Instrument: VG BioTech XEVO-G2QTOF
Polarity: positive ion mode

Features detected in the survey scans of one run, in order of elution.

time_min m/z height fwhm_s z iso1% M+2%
2.56 171.148 2.8e2 2 - - -
2.56 125.025 3.8e2 1 - - -
2.58 305.099 3.1e2 1 - - -
2.58 158.079 2.8e2 1 - - -
2.59 110.020 4.6e2 1 - - -
2.59 186.958 4.3e2 1 - - -
2.59 111.020 5.0e2 4 - - -
2.59 125.022 3.7e2 1 - - -
2.59 268.068 2.9e2 1 - - -
2.60 128.951 3.1e2 1 - - -
2.60 400.145 6.3e2 1 - - -
2.60 141.959 3.6e2 1 - - -
2.62 128.953 2.8e2 1 - - -
2.64 158.002 3.2e2 3 - - -
2.66 128.952 2.7e2 2 - - -
2.67 182.984 2.9e2 2 - - -
2.68 111.020 3.9e2 2 - - -
2.69 538.189 5.4e2 1 1 16 -
2.70 130.967 3.8e2 1 - - -
2.70 298.097 3.4e2 1 - - -
2.71 284.986 2.8e2 1 - - -
2.72 130.970 3.1e2 1 - - -
2.72 186.954 4.6e2 2 - - -
2.72 141.959 4.2e2 6 - - -
2.73 360.107 3.2e2 2 - - -
2.74 113.964 3.6e2 0 - - -
2.75 199.986 2.7e2 1 - - -
2.76 362.131 3.9e2 1 - - -
2.77 158.004 4.3e2 1 - - -
2.78 128.950 3.9e2 2 - - -
2.80 130.967 5.3e2 5 - - -
2.80 158.002 3.5e2 2 - - -
2.81 160.078 5.4e2 2 - - -
2.81 111.020 4.7e2 2 - - -
2.82 110.020 4.4e2 3 - - -
2.82 158.005 3.2e2 2 - - -
2.82 413.146 2.8e2 1 - - -
2.83 206.099 4.0e2 2 - - -
2.83 546.196 3.2e2 1 - - -
2.84 146.061 3.4e2 3 - - -
